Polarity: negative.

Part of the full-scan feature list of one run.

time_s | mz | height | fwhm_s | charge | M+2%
43 | 501.917 | 3.0e2 | 4 | - | -
43 | 504.907 | 1.3e2 | 3 | - | -
43 | 272.955 | 9.3e2 | 4 | - | -
43 | 500.915 | 5.2e2 | 3 | - | -
43 | 502.915 | 3.8e2 | 3 | - | -
43 | 386.936 | 3.4e2 | 4 | - | -
43 | 114.986 | 3.4e2 | 5 | - | -
43 | 273.959 | 3.0e2 | 4 | - | -
43 | 274.957 | 3.0e2 | 4 | 1 | -
43 | 288.934 | 2.8e2 | 4 | - | -
43 | 402.915 | 2.1e2 | 4 | 1 | 30
43 | 516.894 | 2.0e2 | 4 | - | -
43 | 616.896 | 1.8e2 | 3 | - | -
43 | 174.957 | 1.6e2 | 4 | - | -
43 | 388.935 | 1.5e2 | 3 | - | -
43 | 728.871 | 1.2e2 | 3 | 1 | 102
43 | 518.892 | 1.2e2 | 2 | - | -
43 | 617.894 | 1.1e2 | 3 | - | -
43 | 517.896 | 1.1e2 | 3 | - | -
44 | 630.872 | 1.0e2 | 3 | - | -
46 | 158.974 | 8.2e2 | 5 | 1 | 18
46 | 245.061 | 1.8e2 | 2 | - | -
46 | 296.880 | 9.5e2 | 3 | - | -
46 | 326.900 | 6.1e2 | 2 | - | -
46 | 410.861 | 5.2e2 | 2 | - | -
46 | 328.899 | 2.2e2 | 2 | - | -
46 | 243.940 | 1.7e2 | 2 | - | -
46 | 215.042 | 1.1e2 | 2 | - | -
47 | 380.840 | 9.9e2 | 2 | - | -
47 | 464.801 | 7.9e2 | 2 | - | -
47 | 548.761 | 7.5e2 | 2 | - | -
47 | 632.723 | 6.5e2 | 2 | - | -
47 | 716.683 | 5.5e2 | 2 | - | -
47 | 800.644 | 4.7e2 | 2 | - | -
47 | 212.919 | 4.1e2 | 3 | - | -
47 | 550.761 | 3.9e2 | 2 | - | -
47 | 802.639 | 3.9e2 | 2 | - | -
47 | 382.841 | 3.6e2 | 2 | - | -
47 | 298.879 | 3.5e2 | 2 | - | -
47 | 466.799 | 2.9e2 | 2 | - | -
47 | 112.985 | 1.4e2 | 3 | - | -
47 | 722.642 | 5.4e2 | 2 | - | -
47 | 974.521 | 3.3e2 | 2 | - | -
47 | 130.958 | 2.2e2 | 4 | - | -
48 | 128.956 | 2.4e3 | 4 | - | -
48 | 470.759 | 5.5e2 | 2 | - | -
48 | 640.678 | 3.0e2 | 2 | - | -
48 | 129.963 | 7.4e1 | 3 | - | -
48 | 644.639 | 5.1e2 | 2 | - | -
48 | 760.603 | 3.0e2 | 2 | - | -
49 | 333.057 | 2.7e2 | 7 | - | -
49 | 131.080 | 2.3e2 | 4 | - | -
49 | 173.101 | 1.0e3 | 3 | - | -
49 | 131.044 | 9.4e2 | 3 | - | -
49 | 104.033 | 8.7e2 | 2 | - | -
50 | 113.036 | 1.1e2 | 2 | - | -
50 | 132.028 | 1.1e3 | 2 | - | -
50 | 678.641 | 1.4e2 | 3 | - | -
50 | 542.714 | 1.4e2 | 4 | - | -
50 | 128.035 | 9.8e1 | 2 | - | -
50 | 950.503 | 8.0e1 | 2 | - | -
51 | 245.041 | 2.9e2 | 5 | - | -
51 | 208.056 | 2.6e2 | 2 | - | -
51 | 640.690 | 2.3e2 | 6 | - | -
51 | 486.747 | 1.3e2 | 4 | - | -
51 | 162.936 | 2.3e3 | 2 | - | -
51 | 570.729 | 1.7e2 | 2 | - | -
51 | 573.708 | 1.7e2 | 2 | - | -
51 | 605.716 | 1.5e2 | 2 | - | -
51 | 671.691 | 1.3e2 | 2 | - | -
52 | 197.917 | 3.5e2 | 3 | - | -
52 | 469.784 | 2.2e2 | 3 | - | -
52 | 399.820 | 1.4e2 | 2 | - | -
52 | 195.050 | 1.3e2 | 4 | - | -
52 | 333.850 | 1.1e2 | 4 | - | -
52 | 146.044 | 1.1e2 | 3 | - | -
52 | 535.755 | 9.2e1 | 4 | - | -
52 | 451.779 | 8.6e1 | 3 | - | -
52 | 165.039 | 9.4e1 | 5 | - | -
53 | 602.741 | 1.6e2 | 3 | - | -
53 | 738.920 | 1.3e2 | 4 | - | -
53 | 368.829 | 3.0e2 | 6 | - | -
53 | 504.758 | 2.8e2 | 5 | - | -
53 | 353.087 | 1.7e2 | 3 | - | -
53 | 259.021 | 1.7e2 | 10 | 1 | -
53 | 602.996 | 1.6e2 | 5 | - | -
53 | 350.821 | 1.5e2 | 6 | - | -
54 | 738.664 | 9.0e1 | 5 | - | -
54 | 194.941 | 3.0e2 | 4 | - | -
54 | 176.934 | 8.7e1 | 5 | - | -
54 | 700.972 | 8.6e1 | 3 | - | -
54 | 135.029 | 7.6e1 | 3 | - | -
55 | 565.043 | 6.5e2 | 13 | 1 | 6
55 | 232.894 | 4.1e2 | 5 | - | -
55 | 316.739 | 3.3e2 | 4 | - | -
55 | 318.737 | 1.5e2 | 3 | - | -
55 | 606.070 | 2.5e2 | 4 | - | -
55 | 710.940 | 2.0e2 | 3 | - | -
56 | 575.012 | 3.6e2 | 3 | - | -
56 | 537.055 | 1.1e2 | 3 | - | -
56 | 718.145 | 4.6e3 | 2 | 1 | 15
56 | 439.075 | 2.7e3 | 3 | - | -
56 | 791.032 | 1.6e3 | 3 | 1 | 32
56 | 764.136 | 9.7e2 | 2 | - | -
56 | 799.065 | 9.2e2 | 2 | 1 | 28
56 | 880.201 | 6.2e2 | 2 | - | -
56 | 753.076 | 5.0e2 | 2 | - | -
56 | 854.080 | 3.6e2 | 3 | - | -
56 | 440.086 | 3.5e2 | 3 | - | -
56 | 476.988 | 3.5e2 | 4 | 1 | -
56 | 474.005 | 3.3e2 | 2 | - | -
56 | 455.995 | 2.3e2 | 3 | - | -
56 | 513.959 | 2.1e2 | 9 | - | -
56 | 927.192 | 1.9e2 | 2 | - | -
56 | 566.151 | 1.8e2 | 2 | - | -
56 | 926.187 | 1.8e2 | 2 | - | -
56 | 1133.156 | 1.7e2 | 2 | - | -
56 | 892.004 | 9.4e1 | 3 | - | -
56 | 1214.072 | 7.9e1 | 3 | - | -
56 | 1181.155 | 7.7e1 | 2 | - | -
57 | 424.022 | 1.1e3 | 3 | - | -
57 | 837.020 | 1.1e3 | 3 | 1 | 37
57 | 423.030 | 1.0e3 | 3 | - | -
57 | 341.105 | 8.1e2 | 3 | 1 | -
57 | 436.039 | 4.7e2 | 3 | - | -
57 | 242.077 | 2.0e2 | 3 | - | -
57 | 1039.144 | 1.9e2 | 3 | - | -
57 | 883.013 | 1.8e2 | 3 | - | -
57 | 209.066 | 1.3e2 | 4 | - | -
57 | 179.055 | 1.2e2 | 4 | - | -
57 | 519.993 | 1.1e2 | 3 | - | -
57 | 501.983 | 1.1e2 | 2 | - | -
57 | 1252.030 | 1.0e2 | 2 | - | -
57 | 426.023 | 1.0e2 | 4 | - | -
57 | 438.035 | 9.9e1 | 5 | - | -
57 | 841.015 | 9.4e1 | 4 | - | -
57 | 437.049 | 8.1e1 | 3 | - | -
57 | 503.159 | 8.0e1 | 3 | - | -
57 | 601.130 | 3.6e2 | 5 | - | -
57 | 404.103 | 2.5e2 | 4 | - | -
57 | 611.138 | 2.1e2 | 4 | 1 | -
57 | 760.071 | 1.3e2 | 4 | - | -
57 | 522.976 | 1.2e2 | 3 | - | -
57 | 337.075 | 1.2e2 | 3 | - | -
58 | 511.962 | 8.7e2 | 7 | - | -
58 | 557.951 | 3.6e2 | 5 | - | -
58 | 540.052 | 2.0e2 | 3 | - | -
58 | 926.967 | 1.5e2 | 5 | - | -
58 | 512.972 | 1.3e2 | 4 | - | -
58 | 559.944 | 9.1e1 | 4 | - | -
58 | 693.878 | 9.4e1 | 5 | - | -
58 | 115.002 | 8.6e1 | 16 | - | -
58 | 649.889 | 7.6e1 | 8 | - | -
59 | 133.013 | 1.4e2 | 14 | - | -
59 | 647.888 | 2.0e2 | 7 | - | -
59 | 783.814 | 8.6e1 | 5 | - | -
60 | 577.934 | 7.8e1 | 5 | - | -
60 | 442.002 | 9.1e1 | 6 | - | -
61 | 306.074 | 4.7e2 | 8 | 1 | 9
61 | 404.046 | 1.7e2 | 4 | - | -
61 | 344.032 | 1.0e2 | 15 | 1 | -
61 | 272.089 | 9.0e1 | 12 | - | -
74 | 503.159 | 1.2e2 | 5 | - | -
80 | 424.021 | 1.3e3 | 3 | - | -
80 | 423.029 | 1.2e3 | 2 | - | -
80 | 883.007 | 5.5e2 | 2 | - | -
80 | 358.025 | 3.9e2 | 3 | - | -
80 | 845.055 | 2.8e2 | 3 | - | -
80 | 885.010 | 2.3e2 | 2 | - | -
80 | 557.951 | 1.3e2 | 4 | - | -
80 | 897.967 | 8.0e1 | 3 | - | -
80 | 426.018 | 9.5e1 | 3 | - | -
81 | 565.041 | 8.3e1 | 3 | - | -
82 | 337.077 | 1.8e2 | 4 | - | -
87 | 210.087 | 7.6e1 | 8 | - | -
88 | 358.987 | 2.7e2 | 9 | - | -
88 | 344.031 | 2.7e2 | 8 | 1 | 16
88 | 254.077 | 1.8e2 | 8 | - | -
88 | 288.064 | 1.1e2 | 4 | - | -
88 | 179.043 | 7.8e1 | 6 | - | -
88 | 306.071 | 9.7e2 | 8 | - | -
88 | 272.087 | 2.8e2 | 8 | - | -
88 | 359.994 | 2.4e2 | 9 | - | -
88 | 307.079 | 1.7e2 | 8 | - | -
88 | 651.115 | 1.2e2 | 7 | - | -
88 | 143.045 | 1.1e2 | 8 | - | -
89 | 666.068 | 2.6e2 | 7 | 1 | 26
89 | 179.046 | 7.6e1 | 8 | - | -
92 | 540.049 | 3.9e2 | 6 | 1 | -
97 | 436.037 | 4.3e2 | 8 | - | -
102 | 128.033 | 1.1e2 | 13 | - | -
110 | 330.121 | 1.1e2 | 3 | - | -
112 | 763.213 | 1.4e2 | 3 | 1 | 27
113 | 649.100 | 1.4e2 | 4 | 1 | -
114 | 611.136 | 1.8e3 | 4 | 1 | 16
114 | 664.055 | 1.9e2 | 4 | - | -
114 | 665.058 | 1.8e2 | 4 | 1 | 32
114 | 649.095 | 1.2e2 | 5 | 1 | -
114 | 344.040 | 7.4e1 | 3 | - | -
115 | 513.140 | 2.6e2 | 6 | 1 | -
118 | 515.159 | 2.0e2 | 5 | - | -
118 | 645.184 | 1.8e2 | 4 | 1 | -
119 | 515.154 | 1.9e2 | 5 | - | -
119 | 763.213 | 1.4e2 | 3 | - | -
121 | 450.054 | 3.9e2 | 4 | - | -
121 | 647.198 | 2.0e2 | 4 | 1 | -
123 | 685.179 | 1.2e2 | 4 | - | -
131 | 340.125 | 1.4e2 | 3 | - | -
134 | 500.138 | 4.1e2 | 4 | 1 | -
139 | 590.035 | 8.3e1 | 3 | - | -
139 | 536.108 | 8.7e2 | 4 | 1 | 18
143 | 464.066 | 1.2e3 | 3 | 1 | 20
144 | 481.056 | 4.1e2 | 3 | - | -
144 | 465.077 | 2.6e2 | 5 | - | -
145 | 224.054 | 3.8e2 | 4 | 1 | -
145 | 163.037 | 9.9e1 | 4 | - | -
145 | 163.040 | 9.1e1 | 4 | - | -
154 | 477.026 | 2.4e2 | 4 | 1 | -
154 | 477.022 | 2.6e2 | 4 | - | -
154 | 176.034 | 2.1e2 | 3 | 1 | -
154 | 164.067 | 8.2e1 | 3 | - | -
155 | 406.012 | 2.8e3 | 2 | - | -
155 | 408.025 | 7.1e2 | 4 | 1 | 7
155 | 407.032 | 6.6e2 | 4 | - | -
155 | 463.045 | 4.3e2 | 4 | 1 | -
155 | 479.037 | 4.1e2 | 4 | 1 | 15
155 | 339.089 | 9.0e1 | 3 | - | -
155 | 422.023 | 2.8e2 | 5 | 1 | 22
159 | 167.034 | 8.1e1 | 4 | - | -
160 | 375.063 | 1.3e2 | 4 | - | -
160 | 376.051 | 1.2e2 | 4 | - | -
160 | 374.053 | 8.6e2 | 3 | - | -
160 | 322.095 | 1.3e2 | 4 | - | -
161 | 322.091 | 1.4e2 | 3 | - | -
164 | 338.085 | 1.3e2 | 3 | - | -
165 | 338.091 | 1.1e2 | 3 | - | -
166 | 508.099 | 1.3e2 | 3 | - | -
169 | 161.080 | 1.3e2 | 3 | - | -
171 | 480.080 | 1.8e3 | 3 | - | -
171 | 479.077 | 1.7e3 | 2 | - | -
171 | 481.091 | 3.1e2 | 3 | - | -
171 | 414.088 | 3.0e2 | 4 | 1 | -
171 | 577.000 | 2.4e2 | 4 | 1 | 19
171 | 482.082 | 1.4e2 | 3 | - | -
172 | 577.004 | 2.5e2 | 4 | 1 | 19
172 | 359.098 | 8.5e1 | 2 | - | -
173 | 446.077 | 1.5e2 | 3 | - | -
173 | 197.044 | 1.3e2 | 3 | - | -
178 | 727.191 | 3.8e2 | 4 | 1 | 10
187 | 421.048 | 4.8e2 | 3 | - | -
187 | 436.038 | 4.7e2 | 4 | - | -
187 | 422.045 | 4.3e2 | 3 | - | -
188 | 438.040 | 7.5e1 | 3 | - | -
188 | 508.094 | 8.1e2 | 4 | 1 | 21
189 | 700.189 | 8.3e1 | 2 | - | -
190 | 323.129 | 1.0e3 | 4 | - | -
190 | 324.137 | 1.8e2 | 3 | - | -
192 | 286.065 | 2.9e2 | 3 | 1 | -
192 | 153.018 | 1.4e2 | 3 | - | -
192 | 625.047 | 1.3e2 | 2 | 1 | -
192 | 152.010 | 1.2e2 | 3 | - | -
192 | 429.982 | 1.1e2 | 3 | - | -
193 | 285.050 | 1.3e3 | 4 | - | -
193 | 161.080 | 1.3e2 | 4 | - | -
197 | 388.071 | 9.6e1 | 4 | - | -
198 | 551.176 | 2.8e2 | 3 | - | -
198 | 343.067 | 1.4e2 | 3 | - | -
200 | 591.022 | 3.3e2 | 2 | - | -
201 | 1038.125 | 6.1e2 | 4 | 1 | 41
201 | 1009.174 | 2.0e2 | 4 | - | -
201 | 248.845 | 7.8e1 | 5 | - | -
201 | 1531.241 | 3.6e2 | 2 | 1 | 104
201 | 1007.196 | 2.0e2 | 3 | - | -
201 | 1502.289 | 8.7e1 | 2 | - | -
202 | 985.204 | 7.7e3 | 3 | 1 | 29
202 | 492.039 | 6.3e3 | 3 | - | -
202 | 493.067 | 5.7e3 | 2 | - | -
202 | 494.083 | 5.6e3 | 3 | - | -
202 | 492.619 | 3.2e3 | 3 | - | -
202 | 428.097 | 2.0e3 | 4 | - | -
202 | 492.427 | 1.6e3 | 2 | - | -
202 | 496.109 | 4.1e2 | 4 | - | -
202 | 1478.327 | 4.0e2 | 2 | - | -
202 | 429.109 | 3.9e2 | 4 | - | -
202 | 1065.174 | 3.6e2 | 3 | - | -
202 | 493.743 | 3.3e2 | 2 | - | -
202 | 430.104 | 2.9e2 | 4 | 1 | -
202 | 1480.326 | 2.6e2 | 2 | 1 | -
202 | 905.255 | 1.6e2 | 3 | - | -
202 | 1067.169 | 1.6e2 | 3 | - | -
202 | 1136.102 | 1.3e2 | 4 | 1 | -
202 | 1973.434 | 9.4e1 | 2 | - | -
202 | 572.057 | 2.0e3 | 3 | 1 | 17
202 | 290.984 | 2.0e2 | 4 | - | -
202 | 652.013 | 8.3e1 | 3 | - | -
203 | 940.159 | 2.6e3 | 3 | 1 | 31
203 | 860.206 | 4.8e2 | 3 | 1 | -
203 | 1433.286 | 1.9e2 | 2 | 1 | 65
203 | 1486.189 | 1.8e2 | 3 | 1 | 109
203 | 1020.129 | 1.8e2 | 2 | - | -
203 | 259.012 | 1.1e2 | 4 | - | -
203 | 450.048 | 3.1e2 | 4 | - | -
203 | 527.013 | 2.1e2 | 3 | - | -
203 | 962.151 | 9.6e1 | 4 | 1 | -
204 | 448.047 | 2.7e3 | 5 | - | -
204 | 449.036 | 1.8e3 | 2 | - | -
204 | 447.684 | 3.5e2 | 2 | - | -
204 | 450.052 | 3.1e2 | 5 | - | -
204 | 993.078 | 2.8e2 | 3 | 1 | -
204 | 895.117 | 2.6e2 | 3 | 1 | -
204 | 815.157 | 2.6e2 | 3 | - | -
204 | 479.046 | 2.6e2 | 4 | 1 | 17
204 | 388.071 | 2.3e2 | 3 | - | -
204 | 447.552 | 1.5e2 | 2 | - | -
204 | 964.131 | 9.8e1 | 3 | - | -
204 | 463.047 | 9.8e1 | 4 | - | -
204 | 1441.137 | 9.5e1 | 3 | 1 | -
205 | 451.050 | 2.2e2 | 7 | 1 | -
205 | 800.050 | 8.2e1 | 3 | - | -
206 | 137.021 | 3.8e2 | 3 | 1 | -
206 | 299.076 | 1.1e2 | 2 | - | -
206 | 545.971 | 8.9e1 | 3 | - | -
207 | 223.059 | 3.7e2 | 3 | - | -
210 | 160.041 | 9.8e1 | 3 | - | -
211 | 388.068 | 1.0e3 | 2 | - | -
212 | 446.112 | 3.6e2 | 3 | - | -
212 | 624.146 | 1.5e2 | 3 | 1 | -
214 | 756.209 | 7.8e1 | 3 | 1 | -
221 | 521.200 | 1.2e2 | 2 | - | -
221 | 508.096 | 7.3e2 | 3 | 1 | 17
224 | 1133.299 | 1.3e2 | 4 | 1 | -
224 | 837.173 | 1.1e2 | 3 | - | -
225 | 739.203 | 4.6e3 | 3 | 1 | 9
225 | 838.138 | 2.1e2 | 3 | 1 | -
225 | 1086.300 | 1.1e2 | 3 | - | -
225 | 775.181 | 9.7e1 | 3 | - | -
225 | 792.118 | 8.3e1 | 3 | - | -
226 | 444.001 | 1.0e2 | 2 | - | -
227 | 450.057 | 2.2e2 | 3 | - | -
228 | 434.061 | 2.8e2 | 3 | 1 | 24
228 | 466.084 | 1.8e2 | 3 | - | -
229 | 811.307 | 7.7e1 | 4 | 1 | -
229 | 551.175 | 4.8e2 | 5 | 1 | -
229 | 396.169 | 2.0e2 | 3 | - | -
229 | 310.095 | 8.5e1 | 3 | - | -
230 | 386.109 | 2.1e3 | 3 | - | -
230 | 871.159 | 4.6e2 | 3 | 1 | 45
230 | 1157.359 | 2.9e2 | 2 | - | -
230 | 221.081 | 1.0e2 | 3 | - | -
230 | 116.927 | 9.8e1 | 4 | - | -
230 | 861.134 | 9.3e1 | 3 | - | -
230 | 520.989 | 8.7e1 | 5 | - | -
230 | 501.080 | 8.5e1 | 3 | - | -
230 | 1181.313 | 8.5e1 | 3 | - | -
230 | 875.159 | 8.1e1 | 3 | - | -
230 | 223.054 | 1.4e3 | 3 | - | -
230 | 771.227 | 1.0e3 | 3 | 1 | -
230 | 824.144 | 8.8e2 | 4 | 1 | 15
230 | 247.058 | 7.8e2 | 4 | - | -
230 | 1210.266 | 6.9e2 | 3 | 1 | -
230 | 387.122 | 4.7e2 | 3 | 1 | -
230 | 190.023 | 4.3e2 | 4 | - | -
230 | 206.055 | 3.7e2 | 3 | - | -
230 | 769.218 | 3.6e2 | 3 | 1 | -
230 | 265.071 | 3.1e2 | 4 | - | -
230 | 164.046 | 2.8e2 | 4 | - | -
230 | 325.091 | 2.5e2 | 4 | - | -
230 | 224.064 | 2.5e2 | 4 | 1 | -
230 | 421.092 | 2.3e2 | 4 | - | -
230 | 248.065 | 1.5e2 | 3 | - | -
230 | 427.104 | 1.5e2 | 2 | - | -
230 | 795.194 | 1.1e2 | 3 | 1 | -
230 | 179.069 | 8.8e1 | 4 | - | -
230 | 1214.278 | 8.1e1 | 2 | 1 | -
230 | 1598.410 | 7.8e1 | 2 | - | -
231 | 872.154 | 1.9e2 | 4 | - | -
231 | 530.033 | 3.5e2 | 5 | - | -
231 | 531.038 | 2.1e2 | 5 | 1 | 27
232 | 468.146 | 1.5e2 | 3 | - | -
232 | 431.192 | 1.4e2 | 3 | - | -
233 | 232.072 | 2.6e2 | 4 | - | -
234 | 575.980 | 2.2e2 | 4 | - | -
234 | 977.118 | 1.4e2 | 3 | - | -
234 | 557.017 | 1.2e2 | 3 | - | -
234 | 987.128 | 7.4e1 | 4 | - | -
235 | 478.046 | 2.8e3 | 2 | - | -
235 | 479.055 | 2.3e3 | 3 | - | -
235 | 873.160 | 1.1e3 | 4 | 1 | 43
235 | 509.053 | 3.8e2 | 3 | - | -
235 | 955.132 | 3.5e2 | 3 | 1 | 27
235 | 1008.042 | 2.9e2 | 2 | - | -
235 | 480.070 | 2.7e2 | 4 | - | -
235 | 861.169 | 2.6e2 | 4 | 1 | 22
235 | 711.107 | 2.3e2 | 3 | 1 | 27
235 | 953.120 | 1.3e2 | 3 | - | -
235 | 477.714 | 1.2e2 | 2 | - | -
235 | 494.070 | 9.4e1 | 3 | - | -
235 | 477.577 | 9.3e1 | 3 | - | -
235 | 1010.052 | 9.1e1 | 3 | - | -
235 | 259.011 | 8.5e1 | 2 | - | -
